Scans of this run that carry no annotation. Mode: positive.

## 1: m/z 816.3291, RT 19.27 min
```
95.080: 564
118.062: 564
276.141: 935
282.129: 693
330.135: 516
333.196: 516
357.074: 516
377.273: 645
387.217: 612
396.216: 532
400.207: 693
411.219: 580
417.196: 709
426.311: 709
427.253: 789
429.305: 870
442.281: 516
443.264: 725
472.306: 693
481.359: 725
503.295: 661
520.192: 629
545.289: 999
553.394: 645
554.224: 580
567.113: 629
581.320: 629
594.207: 758
608.289: 677
640.308: 580
734.612: 806
779.417: 693
783.359: 645
784.377: 854
799.619: 596
802.444: 677
```

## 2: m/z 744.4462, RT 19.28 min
```
105.068: 471
117.063: 182
272.154: 171
277.095: 243
295.019: 175
296.172: 220
306.140: 182
311.152: 285
323.213: 452
337.211: 217
351.184: 186
353.122: 197
359.266: 190
374.366: 182
399.225: 281
401.208: 205
405.202: 300
410.179: 179
418.234: 175
422.087: 171
432.231: 182
441.266: 236
443.261: 220
465.339: 175
466.279: 182
483.400: 179
497.359: 243
529.284: 197
554.411: 179
727.417: 813
728.443: 369
729.495: 999
730.492: 190
731.497: 220
741.438: 270
742.451: 387
```

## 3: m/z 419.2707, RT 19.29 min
```
105.066: 44
110.097: 50
117.056: 33
143.085: 27
173.172: 33
250.102: 29
265.068: 33
269.180: 32
270.086: 28
277.213: 37
281.155: 35
287.179: 28
292.166: 41
294.221: 27
295.225: 28
302.094: 137
303.075: 46
324.219: 27
329.259: 60
333.103: 30
344.119: 28
349.231: 27
354.219: 30
355.222: 61
357.285: 78
367.262: 44
373.276: 30
381.309: 32
385.247: 82
387.310: 33
390.156: 37
401.265: 52
403.293: 81
417.258: 53
417.407: 32
419.272: 999
```

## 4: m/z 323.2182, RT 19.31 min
```
93.072: 51
103.055: 39
105.070: 44
106.067: 63
109.130: 44
110.054: 51
116.057: 51
135.074: 33
145.044: 50
177.018: 67
260.923: 11
260.998: 23
262.125: 44
270.172: 64
271.198: 55
280.103: 41
280.815: 19
281.300: 42
286.241: 34
287.268: 11
288.168: 22
291.081: 31
295.310: 58
297.260: 42
304.220: 50
305.096: 82
305.244: 13
306.172: 44
307.303: 34
309.198: 42
311.362: 38
316.966: 52
317.230: 25
321.328: 25
323.219: 999
```

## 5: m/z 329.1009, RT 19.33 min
```
91.052: 508
91.965: 145
97.069: 387
102.049: 362
105.067: 999
107.082: 274
108.005: 210
119.057: 218
121.109: 346
147.144: 282
159.090: 620
171.061: 258
269.785: 105
273.136: 282
275.196: 322
277.202: 201
278.093: 218
279.060: 362
287.084: 218
289.164: 298
293.139: 508
293.234: 266
297.115: 491
299.112: 250
309.162: 266
311.274: 306
312.287: 314
316.078: 129
326.949: 137
327.201: 226
```

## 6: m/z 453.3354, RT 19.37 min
```
91.049: 143
95.084: 293
99.084: 177
105.068: 123
110.067: 116
128.067: 999
147.113: 114
259.192: 125
276.215: 107
283.142: 125
301.145: 107
322.253: 107
333.231: 139
341.179: 130
348.071: 112
363.307: 413
364.307: 132
365.319: 212
367.296: 118
381.313: 409
395.271: 114
399.324: 612
401.316: 203
407.332: 237
408.305: 143
413.255: 116
417.331: 329
418.331: 257
419.360: 143
425.344: 168
435.332: 485
436.241: 107
437.342: 170
451.184: 165
451.286: 170
453.331: 539
```

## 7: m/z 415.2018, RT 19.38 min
```
91.044: 107
95.088: 73
105.071: 127
107.086: 134
117.068: 63
119.084: 999
120.035: 80
121.046: 63
123.077: 90
135.089: 59
247.206: 78
264.190: 71
268.126: 87
273.192: 70
278.096: 121
282.106: 71
296.199: 71
297.270: 88
301.204: 87
303.288: 88
308.271: 68
315.163: 66
320.236: 65
326.166: 76
330.270: 73
336.102: 92
340.154: 63
360.292: 73
365.293: 78
371.207: 93
378.230: 78
379.231: 66
381.266: 100
385.304: 63
397.172: 65
413.302: 129
```

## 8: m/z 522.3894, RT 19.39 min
```
93.063: 180
97.065: 184
98.093: 177
99.095: 312
105.069: 225
107.073: 177
110.061: 298
121.065: 184
145.095: 173
265.153: 177
270.071: 631
288.083: 715
289.079: 187
300.091: 260
301.176: 173
330.123: 305
333.219: 187
344.071: 430
368.130: 212
380.140: 323
382.357: 246
383.346: 239
385.198: 180
404.116: 205
437.204: 409
444.328: 201
455.315: 191
459.116: 184
464.281: 326
479.174: 191
487.230: 173
490.329: 246
503.327: 173
519.395: 999
520.188: 663
520.375: 416
```

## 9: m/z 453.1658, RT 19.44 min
```
93.065: 31
95.082: 113
99.090: 80
107.085: 70
109.097: 60
112.086: 27
119.088: 54
121.102: 34
128.069: 190
131.080: 31
259.230: 32
267.221: 35
284.253: 61
319.246: 31
324.261: 63
337.242: 40
338.222: 45
348.317: 27
351.149: 29
355.264: 999
356.269: 269
365.307: 120
371.268: 33
373.268: 136
381.306: 32
399.307: 45
401.266: 346
402.271: 114
407.340: 46
413.242: 29
419.288: 34
424.381: 28
435.323: 45
437.335: 58
451.259: 28
453.166: 697
```

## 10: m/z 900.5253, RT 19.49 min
```
111.060: 36
119.084: 41
133.080: 33
218.844: 39
267.101: 36
271.210: 131
277.151: 50
291.110: 34
309.114: 242
310.118: 33
327.116: 43
340.275: 38
342.107: 35
364.136: 37
379.326: 32
397.308: 261
398.298: 98
415.199: 41
415.317: 461
416.321: 108
429.324: 40
436.314: 34
437.194: 592
438.192: 999
439.196: 246
441.169: 49
453.170: 75
486.313: 90
487.326: 40
488.309: 53
489.209: 44
515.465: 35
527.199: 32
750.215: 33
869.435: 51
882.073: 40
```

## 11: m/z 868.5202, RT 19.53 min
```
111.036: 278
119.085: 827
120.085: 496
136.074: 265
258.153: 258
262.098: 271
319.205: 318
325.095: 271
360.148: 721
363.225: 265
376.116: 291
401.280: 245
407.245: 430
415.199: 774
416.199: 688
418.215: 437
422.318: 298
432.238: 331
433.238: 999
437.202: 800
438.195: 437
453.268: 271
455.292: 397
456.284: 490
457.089: 318
457.249: 284
482.154: 318
486.290: 337
512.081: 265
556.255: 258
577.253: 324
593.365: 265
712.336: 298
740.318: 410
749.422: 251
836.274: 265
```

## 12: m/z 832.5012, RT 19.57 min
```
105.071: 543
121.059: 152
311.207: 180
314.130: 152
316.161: 134
323.157: 194
347.192: 134
351.209: 134
355.244: 159
356.050: 176
360.131: 141
361.189: 134
365.255: 166
393.309: 148
407.307: 138
418.160: 148
420.291: 191
421.204: 198
439.191: 162
445.247: 258
448.349: 162
471.188: 187
488.311: 141
490.291: 155
506.092: 141
514.166: 155
519.288: 169
528.290: 152
533.295: 297
542.055: 152
551.364: 145
563.344: 162
644.283: 187
797.596: 145
816.467: 385
832.501: 999
```

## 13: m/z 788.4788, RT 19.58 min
```
105.066: 564
112.082: 91
121.064: 431
131.075: 102
257.167: 75
282.104: 80
292.044: 75
314.130: 194
323.203: 78
331.187: 80
341.264: 91
343.116: 120
351.257: 76
376.223: 80
377.172: 73
400.199: 76
401.099: 72
402.229: 129
407.275: 129
432.300: 88
437.183: 195
441.327: 70
448.173: 78
448.352: 109
451.258: 75
455.297: 99
466.296: 73
496.325: 70
542.352: 125
565.319: 72
603.401: 73
616.816: 98
771.454: 449
772.436: 443
773.466: 81
788.474: 999
```

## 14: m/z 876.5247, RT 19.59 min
```
105.068: 590
119.079: 393
304.164: 303
345.237: 270
358.128: 279
360.131: 999
379.319: 393
394.155: 295
404.089: 287
405.293: 287
425.145: 295
437.202: 598
444.290: 377
460.070: 352
465.199: 328
468.319: 262
473.181: 295
481.323: 450
486.311: 287
488.174: 344
505.276: 295
524.254: 369
534.194: 410
542.152: 328
548.270: 303
551.337: 279
552.098: 385
579.248: 303
585.453: 369
596.376: 328
620.306: 410
676.483: 287
692.417: 270
820.526: 311
844.372: 270
861.559: 270
```

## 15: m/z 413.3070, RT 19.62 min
```
100.066: 188
104.065: 228
105.075: 350
107.090: 158
109.075: 250
111.091: 228
114.053: 219
117.063: 364
119.089: 670
120.085: 175
122.937: 162
133.056: 153
135.076: 197
141.070: 193
271.233: 298
282.124: 188
283.122: 166
288.033: 228
291.149: 228
296.125: 158
299.197: 215
310.218: 180
319.232: 171
331.219: 158
349.196: 171
361.166: 166
377.283: 320
380.191: 153
382.063: 237
388.771: 153
395.299: 999
396.314: 263
397.268: 263
398.376: 158
411.266: 311
411.398: 223
```

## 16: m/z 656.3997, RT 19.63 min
```
93.072: 89
105.067: 603
106.067: 122
121.065: 360
137.134: 78
269.160: 79
284.082: 73
299.257: 175
300.253: 165
309.249: 143
313.175: 148
317.268: 610
318.260: 141
323.221: 88
336.216: 81
341.205: 201
347.316: 78
415.158: 75
425.421: 83
466.098: 75
476.308: 81
489.260: 89
497.897: 88
535.322: 165
551.295: 81
595.353: 180
601.423: 141
603.574: 76
611.452: 86
619.453: 131
639.368: 397
640.368: 404
641.361: 185
654.389: 99
654.482: 117
656.398: 999
```

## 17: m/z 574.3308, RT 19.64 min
```
103.065: 217
105.060: 616
109.101: 259
121.058: 223
147.082: 440
261.080: 233
261.184: 254
277.198: 212
279.113: 259
303.197: 217
308.265: 295
319.212: 321
323.118: 316
323.247: 238
335.196: 321
363.226: 342
368.149: 254
401.256: 233
410.287: 223
415.120: 228
425.320: 223
430.068: 248
437.263: 999
438.238: 264
443.120: 404
447.250: 409
479.275: 632
497.281: 802
516.127: 233
552.314: 233
554.381: 238
557.327: 347
558.338: 316
571.339: 456
572.302: 673
574.336: 435
```

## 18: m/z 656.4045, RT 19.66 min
```
102.075: 60
105.067: 835
106.080: 97
121.065: 288
133.087: 79
269.157: 106
288.078: 68
290.130: 88
297.176: 64
299.257: 161
310.230: 118
313.176: 216
317.278: 185
318.123: 82
318.278: 89
339.194: 70
341.203: 118
376.443: 68
377.207: 67
436.934: 75
445.250: 83
455.311: 67
459.262: 70
461.372: 63
481.255: 90
520.314: 70
528.263: 114
535.307: 217
541.334: 65
608.403: 64
623.389: 72
639.370: 999
640.369: 542
641.423: 68
652.228: 64
654.393: 102
```

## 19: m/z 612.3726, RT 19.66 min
```
105.069: 587
106.981: 78
107.079: 74
108.083: 95
113.091: 72
121.063: 288
269.148: 285
272.141: 103
273.021: 78
275.058: 72
283.164: 105
295.027: 100
312.213: 85
313.168: 196
314.185: 74
324.177: 72
343.094: 80
360.212: 125
380.337: 77
459.236: 80
491.284: 215
492.187: 78
503.213: 78
513.483: 80
551.329: 105
579.266: 83
580.229: 75
592.243: 113
592.343: 117
594.457: 97
595.344: 999
596.365: 241
597.347: 80
599.419: 83
609.432: 301
610.415: 113
```

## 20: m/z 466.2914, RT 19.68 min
```
95.084: 34
105.081: 43
107.064: 45
123.050: 35
124.038: 44
126.025: 37
143.117: 35
240.199: 40
286.150: 35
296.095: 33
296.244: 32
299.300: 31
330.095: 36
331.024: 32
339.276: 40
340.121: 46
341.282: 51
342.166: 36
345.170: 49
349.080: 38
350.051: 37
351.171: 35
352.114: 37
355.248: 98
360.101: 39
381.057: 36
385.287: 31
395.266: 59
406.128: 33
412.332: 42
415.324: 69
428.310: 86
429.296: 49
449.255: 32
464.270: 999
466.295: 226
```

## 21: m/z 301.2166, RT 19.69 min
```
93.063: 104
94.062: 209
95.077: 194
102.048: 159
103.047: 144
105.067: 999
106.080: 169
107.094: 189
109.050: 308
109.959: 109
111.080: 174
119.067: 199
135.102: 219
157.087: 204
265.212: 313
270.076: 179
271.133: 134
272.127: 159
276.968: 85
283.052: 169
285.069: 149
292.710: 60
299.115: 219
```

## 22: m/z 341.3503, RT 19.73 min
```
95.082: 23
105.067: 29
133.061: 18
296.294: 756
297.294: 190
341.352: 999
```

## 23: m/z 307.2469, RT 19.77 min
```
87.037: 329
103.054: 610
105.067: 999
108.053: 309
143.974: 295
205.074: 60
227.124: 94
235.775: 67
249.068: 188
250.060: 268
260.118: 80
262.728: 114
262.851: 87
265.231: 389
266.905: 67
267.064: 885
267.298: 201
268.060: 342
273.012: 194
273.178: 194
275.957: 114
289.165: 268
289.727: 47
291.224: 449
292.199: 241
292.707: 34
292.826: 188
295.027: 107
295.144: 54
305.282: 194
```

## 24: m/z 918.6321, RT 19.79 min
```
121.069: 72
177.130: 87
320.379: 63
355.257: 555
355.372: 107
356.268: 557
357.267: 187
373.267: 98
396.241: 89
410.132: 61
413.280: 254
415.304: 101
416.277: 115
417.174: 59
432.392: 82
435.238: 89
437.336: 124
443.183: 63
445.236: 59
466.295: 93
467.166: 101
468.334: 791
469.329: 859
469.780: 61
470.344: 353
471.292: 276
472.199: 72
473.293: 999
479.375: 77
495.332: 89
498.157: 61
528.266: 250
531.232: 70
545.259: 68
555.618: 80
626.377: 73
```

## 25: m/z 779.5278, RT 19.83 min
```
102.092: 129
121.024: 111
183.069: 97
292.076: 120
305.080: 999
306.082: 134
315.189: 122
330.298: 131
337.229: 99
357.275: 134
361.273: 111
365.100: 657
365.217: 510
366.104: 101
366.206: 198
369.238: 127
371.249: 217
383.109: 625
387.200: 106
388.171: 127
390.239: 104
392.125: 120
397.127: 175
399.191: 196
400.135: 194
406.307: 106
418.243: 131
424.210: 108
471.262: 99
473.295: 99
536.251: 115
548.330: 127
553.404: 111
565.340: 101
579.266: 111
638.393: 148
```

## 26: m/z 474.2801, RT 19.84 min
```
91.051: 111
95.082: 149
97.050: 118
99.087: 111
105.070: 205
106.075: 111
107.079: 107
109.106: 156
117.068: 227
121.109: 107
133.101: 145
212.105: 103
216.779: 114
261.096: 103
267.054: 129
290.233: 141
300.146: 109
315.172: 103
321.255: 134
325.249: 125
329.075: 118
357.280: 457
358.302: 158
359.302: 165
412.274: 134
413.100: 138
413.262: 319
414.251: 172
419.269: 183
437.352: 999
438.342: 448
438.522: 111
439.358: 105
449.250: 187
455.288: 152
457.206: 132
```

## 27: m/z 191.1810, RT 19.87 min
```
91.048: 500
93.059: 165
103.063: 309
105.070: 999
107.089: 131
115.049: 207
120.083: 195
122.107: 178
135.111: 110
```

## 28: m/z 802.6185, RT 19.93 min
```
276.200: 25
290.216: 23
301.206: 33
326.147: 27
340.272: 44
357.278: 999
358.281: 502
359.290: 55
360.284: 25
375.290: 300
376.287: 151
393.293: 102
394.299: 23
410.325: 131
411.302: 35
413.225: 40
415.289: 108
750.565: 28
785.598: 21
786.586: 100
787.583: 39
788.562: 23
```

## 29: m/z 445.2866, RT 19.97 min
```
101.061: 117
109.090: 127
112.071: 106
120.084: 113
160.130: 85
271.088: 94
272.072: 92
274.164: 94
275.099: 97
284.173: 94
284.255: 83
286.191: 120
294.158: 104
301.166: 101
307.203: 83
314.191: 999
315.184: 97
333.225: 108
347.179: 110
351.207: 99
352.109: 110
357.285: 154
381.164: 113
387.206: 87
397.164: 87
398.125: 120
399.263: 182
400.294: 85
402.117: 157
407.174: 87
409.285: 276
417.185: 106
425.335: 120
434.071: 140
443.081: 81
443.345: 258
```

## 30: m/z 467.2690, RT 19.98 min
```
91.046: 39
95.077: 33
105.070: 84
107.067: 42
108.085: 39
112.025: 35
130.066: 42
135.107: 39
155.090: 44
257.110: 33
264.968: 40
273.222: 36
275.118: 36
277.323: 40
278.151: 57
285.174: 34
299.989: 40
313.216: 46
325.110: 55
329.108: 36
331.197: 44
336.103: 35
353.243: 36
354.187: 195
355.260: 449
355.437: 36
356.267: 121
373.261: 42
395.295: 152
396.292: 38
408.190: 34
409.356: 65
413.341: 58
420.190: 35
465.283: 58
467.271: 999
```

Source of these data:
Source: Bacillus velezensis
MS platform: micrOTOF-Q II
Preparation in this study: Cultures in A1 liquid medium extracted with ethyl acetate; reverse phase C18 LC-MS on micrOTOF-Q II, electrospray positive mode.
Run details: material: bacterial culture extract; extract: ethyl acetate; insecticidal activity class: C; medium: A1 liquid medium; method: C18 reverse phase, ESI positive, micrOTOF-Q II
Dataset: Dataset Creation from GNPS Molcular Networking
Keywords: Marine, Bacteria
MassIVE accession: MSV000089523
